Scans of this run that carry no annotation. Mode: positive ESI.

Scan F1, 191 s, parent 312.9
# m/z	INTENSITY
294.9	1.000
276.9	0.968
291.4	0.457
217.9	0.441
193.5	0.433
100.0	0.417
247.9	0.402
261.9	0.402
195.0	0.394
252.9	0.394
259.9	0.394
296.4	0.394
272.9	0.386
230.9	0.378
270.4	0.378
278.8	0.362
82.0	0.346
242.9	0.346
148.4	0.315
192.1	0.315
136.9	0.307
260.9	0.307
264.9	0.307
296.9	0.299
312.9	0.291
192.9	0.283
274.1	0.283
158.9	0.276
258.9	0.268
270.9	0.268
278.9	0.268
224.9	0.260
246.9	0.260
290.9	0.260
108.9	0.252
124.3	0.252

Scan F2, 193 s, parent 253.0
# m/z	INTENSITY
198.9	1.000
234.9	0.972
216.9	0.759
180.9	0.425
208.9	0.425
175.0	0.401
165.9	0.368
236.9	0.358
185.9	0.269
223.1	0.260
230.9	0.260
253.0	0.245
99.3	0.236
200.9	0.236
218.9	0.231
157.0	0.226
155.9	0.222
217.9	0.222
95.5	0.212
195.9	0.212
164.5	0.208
236.9	0.208
171.1	0.203
235.9	0.203
58.5	0.198
139.0	0.198
147.5	0.198
168.9	0.193
251.0	0.189
144.0	0.184
183.9	0.179
155.4	0.175
183.2	0.170
208.6	0.170
252.9	0.165
167.9	0.160

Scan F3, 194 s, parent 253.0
# m/z	INTENSITY
198.9	1.000
234.9	0.861
216.9	0.460
252.9	0.430
208.9	0.329
218.9	0.321
217.9	0.316
186.9	0.266
180.9	0.245
146.0	0.219
157.0	0.219
165.1	0.215
213.9	0.215
176.9	0.211
237.9	0.203
209.0	0.198
218.8	0.198
106.8	0.194
219.9	0.194
65.0	0.190
224.9	0.186
144.9	0.181
218.9	0.181
199.9	0.177
235.9	0.177
248.9	0.177
170.7	0.173
236.9	0.173
169.7	0.169
195.9	0.169
164.0	0.165
242.9	0.165
164.9	0.160
183.9	0.160
231.0	0.160
61.6	0.156

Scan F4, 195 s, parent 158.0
# m/z	INTENSITY
134.0	1.000
143.0	0.982
107.0	0.625
108.0	0.562
116.0	0.527
125.0	0.527
98.0	0.473
136.0	0.428
89.0	0.402
134.9	0.402
120.9	0.393
102.0	0.357
98.5	0.330
116.9	0.330
153.0	0.277
130.1	0.268
138.9	0.250
84.7	0.152
136.6	0.089

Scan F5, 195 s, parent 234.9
# m/z	INTENSITY
234.9	1.000
198.9	0.610
183.6	0.569
199.9	0.537
208.9	0.521
109.1	0.504
140.2	0.480
158.9	0.431
184.5	0.423
216.9	0.398
173.9	0.390
200.9	0.390
168.9	0.382
155.6	0.366
98.0	0.358
218.9	0.358
134.9	0.342
172.9	0.333
168.9	0.317
157.0	0.309
161.5	0.301
205.9	0.301
180.9	0.293
119.4	0.285
191.9	0.276
198.9	0.276
150.9	0.260
188.9	0.260
151.0	0.252
165.9	0.228
189.0	0.228
194.9	0.211

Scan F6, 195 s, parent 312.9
# m/z	INTENSITY
258.9	1.000
294.9	0.521
276.9	0.479
203.9	0.316
240.9	0.310
297.9	0.310
152.7	0.304
308.9	0.304
224.9	0.292
260.9	0.292
284.4	0.275
296.9	0.275
227.9	0.269
145.4	0.263
299.9	0.257
277.9	0.246
263.9	0.240
264.9	0.240
286.9	0.240
140.9	0.228
278.9	0.228
258.9	0.222
288.9	0.222
174.9	0.216
259.9	0.205
312.9	0.205
142.4	0.199
194.9	0.199
256.9	0.199
175.9	0.193
215.9	0.193
217.2	0.193
200.9	0.181
294.9	0.175
99.0	0.164
254.9	0.164

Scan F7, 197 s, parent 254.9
# m/z	INTENSITY
235.0	1.000
198.9	0.647
216.9	0.362
180.9	0.272
253.0	0.266
206.9	0.192
224.4	0.183
232.0	0.183
194.1	0.170
228.9	0.170
217.9	0.164
139.0	0.161
221.9	0.158
114.1	0.152
129.9	0.152
235.9	0.152
212.9	0.146
236.0	0.146
112.8	0.142
167.9	0.142
203.0	0.142
242.3	0.142
223.9	0.139
185.9	0.136
202.9	0.136
199.0	0.133
234.7	0.133
236.9	0.127
255.0	0.127
164.0	0.124
215.9	0.124
140.1	0.118
149.9	0.118
72.0	0.111
112.6	0.111
122.0	0.111

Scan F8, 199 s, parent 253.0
# m/z	INTENSITY
234.9	1.000
198.9	0.678
216.9	0.387
252.9	0.264
136.9	0.230
253.0	0.230
162.8	0.218
139.8	0.211
189.9	0.211
112.9	0.203
185.9	0.195
206.4	0.195
183.9	0.192
199.9	0.188
230.9	0.184
182.9	0.180
184.8	0.176
187.9	0.176
238.9	0.176
235.9	0.172
157.0	0.157
200.9	0.157
139.0	0.153
158.0	0.153
165.9	0.153
208.9	0.153
119.1	0.146
190.4	0.146
201.0	0.146
236.9	0.142
180.9	0.134
90.9	0.130
118.9	0.130
184.9	0.130
204.9	0.130
193.9	0.123

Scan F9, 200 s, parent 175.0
# m/z	INTENSITY
139.0	1.000
175.0	0.716
157.0	0.624
123.0	0.383
143.0	0.364
134.9	0.340
159.0	0.315
141.0	0.309
168.0	0.302
51.5	0.296
119.0	0.296
135.0	0.296
120.9	0.290
140.0	0.284
121.0	0.271
68.0	0.247
100.9	0.241
81.4	0.235
144.0	0.228
151.0	0.228
64.8	0.216
116.9	0.216
155.0	0.210
136.0	0.204
156.2	0.167
146.0	0.148
158.0	0.105
66.0	0.062
53.5	0.056

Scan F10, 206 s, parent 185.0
# m/z	INTENSITY
116.0	1.000
143.0	0.513
107.0	0.483
125.0	0.470
63.5	0.259
108.0	0.254
138.5	0.242
162.1	0.237
126.0	0.233
147.4	0.233
98.0	0.229
144.0	0.225
125.5	0.220
157.0	0.220
157.0	0.216
143.5	0.212
135.0	0.208
134.0	0.203
136.9	0.203
134.5	0.199
50.2	0.195
86.0	0.195
121.0	0.191
178.9	0.191
156.0	0.186
49.1	0.178
159.0	0.174
170.5	0.174
139.0	0.161
155.0	0.153
134.9	0.136
114.0	0.131
139.0	0.127
126.4	0.123
63.5	0.072
141.0	0.068

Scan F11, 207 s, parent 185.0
# m/z	INTENSITY
134.0	1.000
116.0	0.750
125.0	0.420
146.0	0.354
164.0	0.316
107.0	0.311
99.0	0.302
117.0	0.302
143.5	0.302
129.0	0.283
144.5	0.283
164.5	0.269
175.0	0.255
120.9	0.245
116.9	0.241
121.0	0.236
148.7	0.236
123.0	0.217
98.0	0.212
136.9	0.208
143.0	0.208
118.9	0.198
136.0	0.198
155.0	0.193
111.0	0.184
116.5	0.179
119.0	0.179
170.9	0.179
130.9	0.165
177.0	0.165
138.9	0.160
146.5	0.156
134.9	0.151
101.9	0.146
157.0	0.137
98.5	0.090

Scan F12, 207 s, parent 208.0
# m/z	INTENSITY
157.0	1.000
199.9	0.402
136.9	0.364
184.0	0.364
204.9	0.364
137.0	0.341
121.0	0.318
141.0	0.311
204.9	0.311
90.7	0.303
139.0	0.295
141.0	0.288
71.6	0.273
168.9	0.273
181.0	0.258
111.7	0.250
159.0	0.242
141.1	0.144
143.9	0.136
176.8	0.106
143.4	0.099
175.9	0.091
176.1	0.091
186.6	0.076

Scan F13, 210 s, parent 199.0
# m/z	INTENSITY
157.0	1.000
139.0	0.789
175.0	0.703
120.9	0.672
141.0	0.648
157.0	0.469
122.9	0.461
124.0	0.445
51.2	0.430
59.5	0.414
69.1	0.414
197.0	0.406
157.8	0.398
98.0	0.391
126.2	0.383
121.9	0.367
178.9	0.359
159.0	0.344
177.0	0.336
114.0	0.328
160.0	0.328
168.9	0.328
158.0	0.320
51.7	0.312
66.1	0.305
102.0	0.297
178.9	0.297
80.4	0.273
68.6	0.266
166.9	0.266
141.2	0.258
139.9	0.250
171.0	0.250
174.9	0.250
178.0	0.234
160.9	0.164

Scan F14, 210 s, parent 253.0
# m/z	INTENSITY
235.0	1.000
198.9	0.818
216.9	0.578
236.9	0.360
217.6	0.276
253.0	0.267
149.9	0.249
192.9	0.249
174.0	0.240
202.9	0.236
112.1	0.231
238.9	0.227
58.6	0.218
237.0	0.213
224.4	0.209
177.6	0.204
153.9	0.200
50.3	0.196
138.9	0.196
56.7	0.191
76.5	0.191
183.9	0.191
130.5	0.182
218.9	0.182
88.2	0.178
160.9	0.178
169.9	0.178
199.4	0.178
45.5	0.173
175.0	0.173
177.9	0.173
189.9	0.173
199.9	0.173
199.9	0.173
98.0	0.169
48.1	0.164

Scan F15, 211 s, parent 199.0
# m/z	INTENSITY
139.0	1.000
122.9	0.943
159.0	0.567
175.0	0.536
157.0	0.531
176.0	0.464
141.0	0.443
121.0	0.417
177.0	0.407
194.9	0.366
177.0	0.330
134.9	0.320
140.0	0.294
150.1	0.289
72.0	0.283
116.0	0.278
171.0	0.278
142.0	0.273
161.0	0.273
65.8	0.263
92.1	0.263
178.9	0.263
124.9	0.253
65.7	0.242
117.9	0.242
135.8	0.242
98.0	0.232
121.9	0.232
96.3	0.227
176.9	0.227
121.9	0.222
123.9	0.222
158.0	0.217
176.0	0.217
103.3	0.206
130.0	0.206

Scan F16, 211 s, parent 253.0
# m/z	INTENSITY
235.0	1.000
198.9	0.625
218.9	0.479
134.9	0.393
216.9	0.375
235.9	0.355
199.9	0.313
236.9	0.313
208.9	0.299
231.9	0.289
175.6	0.261
252.9	0.256
158.0	0.251
249.4	0.242
239.4	0.237
131.7	0.232
145.5	0.232
125.0	0.228
129.9	0.228
217.9	0.223
110.2	0.213
183.1	0.213
235.0	0.213
204.4	0.208
201.0	0.204
109.5	0.190
235.1	0.190
181.1	0.180
214.9	0.180
230.9	0.180
68.3	0.166
160.2	0.161
186.9	0.161
219.9	0.156
180.9	0.152
182.9	0.152

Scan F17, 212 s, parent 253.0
# m/z	INTENSITY
234.9	1.000
198.9	0.808
102.9	0.296
134.9	0.288
216.9	0.268
236.9	0.244
239.9	0.228
185.9	0.220
182.4	0.216
230.9	0.208
132.9	0.188
155.4	0.188
217.9	0.188
181.9	0.184
215.9	0.184
143.9	0.180
166.9	0.180
234.9	0.180
140.5	0.176
165.9	0.176
121.0	0.168
180.9	0.168
253.0	0.168
66.8	0.164
122.3	0.164
199.0	0.164
200.9	0.164
159.0	0.160
240.9	0.160
219.3	0.156
171.0	0.152
141.1	0.148
176.9	0.148
138.1	0.144
217.9	0.144
102.0	0.140

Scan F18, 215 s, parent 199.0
# m/z	INTENSITY
177.0	1.000
175.0	0.970
139.0	0.909
157.0	0.591
121.0	0.439
98.0	0.323
92.0	0.305
194.9	0.305
67.0	0.299
118.9	0.293
122.0	0.293
147.1	0.287
132.9	0.274
106.8	0.268
169.0	0.268
134.9	0.262
141.0	0.262
186.9	0.262
178.0	0.256
96.9	0.250
160.0	0.250
126.0	0.244
199.0	0.238
121.0	0.232
159.0	0.226
123.9	0.219
142.0	0.219
139.2	0.201
58.6	0.195
158.0	0.189
123.0	0.159
90.0	0.152
149.9	0.152
154.5	0.152
140.0	0.140
186.0	0.140

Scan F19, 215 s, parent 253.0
# m/z	INTENSITY
234.9	1.000
198.9	0.559
216.9	0.465
235.9	0.302
236.9	0.264
208.4	0.212
180.4	0.194
226.2	0.194
231.9	0.191
121.0	0.188
253.0	0.181
156.9	0.177
157.0	0.177
199.0	0.174
145.6	0.170
218.9	0.167
100.3	0.160
201.4	0.156
205.9	0.156
208.8	0.156
158.9	0.146
85.4	0.142
123.1	0.142
157.6	0.135
176.4	0.135
204.9	0.132
164.3	0.128
134.9	0.125
185.9	0.125
190.9	0.125
195.9	0.125
191.9	0.122
208.9	0.122
235.1	0.122
122.0	0.118
219.0	0.118

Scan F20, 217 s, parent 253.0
# m/z	INTENSITY
198.9	1.000
216.9	0.784
234.9	0.658
216.9	0.647
208.9	0.384
195.1	0.342
69.9	0.326
230.9	0.326
212.4	0.321
94.3	0.311
204.9	0.311
236.9	0.305
186.9	0.290
112.6	0.284
134.9	0.279
235.9	0.274
147.4	0.268
212.9	0.268
253.0	0.268
180.9	0.253
181.0	0.247
130.9	0.242
208.9	0.242
217.0	0.242
106.3	0.237
237.9	0.237
167.9	0.232
222.4	0.226
51.5	0.221
189.0	0.221
214.3	0.205
165.9	0.195
199.9	0.195
201.1	0.195
235.1	0.195
196.9	0.189

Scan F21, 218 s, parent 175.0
# m/z	INTENSITY
157.0	1.000
175.0	0.555
98.0	0.234
139.0	0.229
121.0	0.220
124.8	0.211
71.2	0.198
122.0	0.194
134.9	0.194
140.0	0.185
69.2	0.181
126.0	0.176
147.0	0.172
107.0	0.159
158.0	0.150
120.9	0.141
171.0	0.141
105.3	0.132
159.2	0.070
125.8	0.066
175.3	0.048

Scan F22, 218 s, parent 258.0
# m/z	INTENSITY
234.9	1.000
198.9	0.509
211.9	0.377
208.9	0.352
210.9	0.352
212.9	0.340
66.2	0.314
91.6	0.314
143.0	0.314
176.0	0.314
218.9	0.314
252.9	0.314
180.9	0.302
232.9	0.296
217.9	0.289
221.9	0.289
231.9	0.277
236.9	0.258
216.9	0.245
104.9	0.233
188.9	0.233
156.4	0.214
255.0	0.195
216.8	0.138
217.7	0.101
186.2	0.076
256.2	0.057
209.0	0.044

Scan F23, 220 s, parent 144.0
# m/z	INTENSITY
134.0	1.000
116.0	0.758
89.0	0.726
116.9	0.532

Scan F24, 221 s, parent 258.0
# m/z	INTENSITY
234.9	1.000
198.9	0.887
198.9	0.835
217.9	0.577
196.9	0.557
220.9	0.557
186.0	0.536
127.8	0.526
127.8	0.516
167.9	0.516
126.9	0.505
102.1	0.495
134.9	0.495
180.9	0.495
84.8	0.485
206.0	0.485
187.0	0.474
233.4	0.474
77.9	0.412
235.9	0.412
216.9	0.392
218.9	0.392
237.0	0.392
220.4	0.371
223.9	0.371
102.0	0.361
200.9	0.361
208.9	0.361
252.9	0.361
93.8	0.351
140.9	0.351
199.9	0.351
254.9	0.351
255.0	0.351
194.9	0.330
65.7	0.320

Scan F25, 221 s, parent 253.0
# m/z	INTENSITY
234.9	1.000
198.9	0.650
236.0	0.491
216.9	0.480
253.0	0.383
157.0	0.336
200.9	0.278
185.9	0.267
181.9	0.238
123.1	0.199
180.9	0.199
216.9	0.199
218.9	0.199
236.0	0.199
201.9	0.188
236.9	0.181
172.9	0.173
208.9	0.170
168.9	0.166
162.1	0.162
52.0	0.159
71.0	0.159
112.6	0.159
178.9	0.159
173.8	0.152
211.9	0.152
215.9	0.148
221.9	0.148
231.4	0.148
76.3	0.144
211.0	0.144
134.9	0.141
239.4	0.141
58.8	0.137
87.4	0.134
238.0	0.134

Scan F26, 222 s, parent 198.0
# m/z	INTENSITY
175.0	1.000
121.0	0.790
157.0	0.671
139.0	0.580
159.0	0.457
122.9	0.411
141.0	0.397
177.0	0.306
144.9	0.297
118.0	0.269
128.0	0.265
167.5	0.265
121.0	0.256
158.0	0.256
107.0	0.251
118.9	0.247
116.9	0.237
107.9	0.228
153.0	0.219
172.0	0.219
146.0	0.215
165.5	0.215
54.5	0.210
194.9	0.210
62.3	0.201
125.9	0.201
106.3	0.196
176.0	0.196
54.9	0.192
51.8	0.187
118.9	0.187
178.0	0.183
85.6	0.178
150.9	0.178
191.9	0.178
98.5	0.173

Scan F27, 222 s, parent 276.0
# m/z	INTENSITY
216.9	1.000
198.9	0.785
235.9	0.665
234.9	0.494
195.9	0.443
134.9	0.418
217.9	0.399
252.9	0.392
106.5	0.367
160.9	0.367
91.7	0.361
180.9	0.361
180.1	0.348
199.0	0.329
130.9	0.304
233.9	0.304
164.9	0.297
91.8	0.279
178.9	0.279
158.9	0.266
249.4	0.266
234.4	0.260
253.0	0.253
167.9	0.247
171.0	0.247
118.9	0.228
256.0	0.228
214.9	0.222
243.4	0.222
63.3	0.215
117.7	0.215
85.0	0.209
181.9	0.209
237.0	0.196
247.6	0.196
253.0	0.196

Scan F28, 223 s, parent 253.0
# m/z	INTENSITY
234.9	1.000
216.9	0.643
198.9	0.483
180.9	0.311
137.0	0.206
199.9	0.206
238.9	0.172
185.9	0.163
207.9	0.163
219.0	0.148
233.9	0.148
236.0	0.148
242.6	0.148
188.0	0.145
200.9	0.138
212.7	0.138
229.9	0.135
65.8	0.132
212.9	0.132
217.9	0.132
139.0	0.129
156.9	0.129
180.9	0.129
157.0	0.126
166.8	0.117
169.9	0.117
236.9	0.117
178.9	0.114
247.9	0.114
194.4	0.111
237.0	0.111
132.9	0.108
175.4	0.108
208.9	0.108
243.3	0.108
253.0	0.108

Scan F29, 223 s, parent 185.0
# m/z	INTENSITY
134.0	1.000
125.0	0.471
116.0	0.437
107.0	0.427
126.0	0.388
116.5	0.369
89.5	0.315
116.9	0.301
110.3	0.291
117.0	0.272
64.1	0.267
125.9	0.262
139.0	0.262
144.0	0.262
98.0	0.257
100.0	0.252
125.5	0.252
157.0	0.252
134.5	0.243
139.8	0.238
51.9	0.233
90.5	0.228
100.9	0.228
145.9	0.228
98.5	0.223
105.1	0.214
118.9	0.214
101.0	0.209
166.0	0.209
114.0	0.199
99.0	0.194
157.0	0.189
134.9	0.184
109.0	0.180
127.5	0.180
136.0	0.175

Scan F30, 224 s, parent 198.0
# m/z	INTENSITY
159.0	1.000
141.0	0.902
157.0	0.629
134.9	0.521
177.0	0.469
139.0	0.428
175.0	0.417
122.9	0.351
66.6	0.289
173.0	0.289
158.0	0.268
194.9	0.268
171.0	0.263
61.6	0.253
140.0	0.253
186.9	0.247
96.9	0.237
158.9	0.237
148.9	0.222
168.9	0.222
105.1	0.211
74.4	0.206
80.5	0.206
174.9	0.206
162.5	0.201
120.9	0.191
167.5	0.186
62.2	0.180
160.0	0.180
175.0	0.175
81.5	0.160
130.0	0.155
176.9	0.150
131.0	0.144
63.4	0.129
104.9	0.129

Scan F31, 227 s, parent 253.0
# m/z	INTENSITY
216.9	1.000
198.9	0.954
234.9	0.763
180.9	0.434
58.7	0.428
160.9	0.395
218.9	0.362
224.9	0.355
110.9	0.349
183.9	0.349
193.0	0.329
235.9	0.329
214.3	0.322
240.9	0.322
253.0	0.316
200.9	0.309
207.9	0.309
212.9	0.309
48.8	0.296
137.3	0.296
139.0	0.296
98.0	0.290
234.9	0.290
239.9	0.290
99.9	0.283
157.0	0.283
138.5	0.276
252.9	0.276
102.1	0.270
121.0	0.263
213.9	0.263
232.1	0.263
70.2	0.243
151.0	0.243
170.5	0.243
176.9	0.243

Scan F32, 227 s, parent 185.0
# m/z	INTENSITY
143.0	1.000
107.0	0.899
116.0	0.619
175.0	0.565
134.0	0.542
108.0	0.417
134.5	0.381
125.0	0.369
135.0	0.357
127.0	0.351
145.9	0.339
144.8	0.322
98.0	0.315
125.5	0.310
99.0	0.298
126.0	0.292
105.0	0.280
116.5	0.280
157.0	0.280
98.5	0.274
121.0	0.274
89.0	0.262
155.0	0.256
64.3	0.250
102.0	0.232
139.0	0.226
136.9	0.214
164.0	0.214
106.2	0.202
159.0	0.196
136.4	0.190
136.0	0.185
176.0	0.185
135.0	0.179
129.0	0.173
175.3	0.161

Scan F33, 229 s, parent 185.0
# m/z	INTENSITY
134.0	1.000
98.0	0.757
107.0	0.550
89.0	0.396
125.0	0.385
164.0	0.373
144.0	0.343
134.5	0.331
136.9	0.325
125.5	0.320
134.9	0.320
52.9	0.308
70.8	0.308
101.0	0.308
102.0	0.308
173.0	0.308
139.0	0.302
174.0	0.296
116.9	0.284
162.6	0.272
168.1	0.272
117.0	0.266
143.0	0.249
157.0	0.243
143.1	0.237
105.0	0.225
118.9	0.219
155.0	0.207
164.4	0.183
139.6	0.160
139.9	0.154
175.1	0.112
116.0	0.107
138.9	0.089
135.0	0.065
138.8	0.047

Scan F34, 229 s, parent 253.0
# m/z	INTENSITY
234.9	1.000
198.9	0.747
236.9	0.747
180.9	0.629
216.9	0.535
218.9	0.529
236.9	0.418
238.9	0.359
87.9	0.347
232.9	0.335
67.5	0.323
155.9	0.306
79.6	0.300
194.4	0.294
235.0	0.294
194.0	0.288
232.4	0.271
66.2	0.265
165.9	0.265
247.9	0.259
51.3	0.247
113.2	0.247
158.9	0.247
236.0	0.241
53.8	0.229
222.7	0.229
230.9	0.229
253.0	0.229
91.2	0.224
157.0	0.224
181.0	0.224
203.9	0.224
219.9	0.224
201.9	0.218
209.0	0.218
235.9	0.212

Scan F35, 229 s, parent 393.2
# m/z	INTENSITY
393.2	1.000
308.8	0.406
368.9	0.335
177.9	0.269
347.6	0.264
354.9	0.264
237.9	0.253
330.9	0.253
359.9	0.253
391.5	0.253
261.4	0.247
346.9	0.247
329.9	0.236
341.9	0.225
291.9	0.220
377.6	0.214
69.3	0.209
334.9	0.209
202.1	0.203
223.1	0.203
320.9	0.203
296.4	0.192
337.0	0.181
135.9	0.176
318.9	0.154
372.9	0.148
306.9	0.137
332.2	0.121
390.0	0.110
276.9	0.104
255.8	0.099
343.0	0.088
388.9	0.088
373.9	0.071
358.9	0.060
344.0	0.044

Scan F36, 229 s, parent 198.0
# m/z	INTENSITY
175.0	1.000
139.0	0.701
141.0	0.694
157.0	0.618
120.9	0.576
138.9	0.535
177.0	0.458
164.5	0.403
74.3	0.389
140.9	0.375
50.5	0.368
77.8	0.368
105.3	0.354
195.0	0.347
172.9	0.340
116.9	0.319
118.9	0.319
47.6	0.312
58.4	0.312
176.0	0.312
84.2	0.306
158.0	0.306
53.9	0.299
81.2	0.292
97.0	0.292
117.0	0.292
123.0	0.285
122.9	0.264
171.0	0.264
159.0	0.257
160.0	0.257
110.0	0.250
96.8	0.222
122.0	0.215
138.7	0.208
64.4	0.194

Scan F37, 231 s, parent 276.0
# m/z	INTENSITY
216.9	1.000
253.0	0.812
234.9	0.734
198.9	0.617
234.2	0.390
194.9	0.383
153.0	0.364
180.9	0.364
172.0	0.351
99.0	0.312
144.9	0.312
199.9	0.305
214.4	0.305
140.9	0.299
153.5	0.286
200.9	0.286
201.9	0.286
210.9	0.286
134.9	0.279
118.9	0.273
218.9	0.273
205.4	0.266
86.4	0.260
131.9	0.247
162.9	0.247
180.9	0.240
199.0	0.240
212.9	0.240
111.4	0.221
129.0	0.214
168.9	0.214
233.0	0.214
58.2	0.208
204.9	0.208
235.0	0.201
184.4	0.195

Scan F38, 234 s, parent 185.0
# m/z	INTENSITY
134.0	1.000
125.0	0.408
116.0	0.348
139.0	0.321
98.0	0.315
143.0	0.299
107.0	0.293
76.9	0.283
139.9	0.261
157.0	0.250
159.0	0.250
90.0	0.245
134.5	0.245
139.2	0.245
167.0	0.239
140.9	0.234
89.0	0.217
100.9	0.217
175.0	0.217
90.6	0.212
94.4	0.207
155.0	0.207
69.4	0.201
109.5	0.190
121.0	0.190
132.9	0.190
153.0	0.174
161.0	0.163
168.9	0.163
161.0	0.147
47.2	0.125
125.5	0.125
132.4	0.109
74.7	0.098
83.4	0.098
116.9	0.098

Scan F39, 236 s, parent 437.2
# m/z	INTENSITY
437.2	1.000
144.1	0.326
293.9	0.315
295.2	0.298
78.2	0.287
244.9	0.282
349.4	0.282
289.9	0.276
330.8	0.271
357.9	0.265
300.9	0.260
402.8	0.254
318.9	0.243
337.3	0.238
285.4	0.232
223.9	0.227
229.4	0.227
415.9	0.227
396.9	0.221
419.8	0.215
329.4	0.204
351.9	0.199
378.9	0.199
305.9	0.193
312.8	0.193
315.9	0.188
291.9	0.160
354.8	0.160
352.9	0.155
429.8	0.149
267.9	0.116

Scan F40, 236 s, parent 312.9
# m/z	INTENSITY
294.9	1.000
278.9	0.510
276.9	0.448
286.9	0.407
219.4	0.365
296.9	0.365
270.9	0.331
204.0	0.324
254.9	0.317
295.9	0.310
296.9	0.310
141.0	0.269
313.0	0.269
123.0	0.262
175.9	0.262
224.9	0.262
244.9	0.255
258.9	0.255
251.0	0.248
277.9	0.248
235.1	0.241
200.9	0.228
247.9	0.228
291.4	0.228
287.9	0.221
278.1	0.214
217.0	0.207
264.9	0.193
257.7	0.186
229.7	0.172
277.7	0.166
313.0	0.138
230.1	0.117
158.9	0.103
237.2	0.097

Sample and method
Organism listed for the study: Actinomyces
Acquired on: maXis
Project: ICBG Stuffs Upload
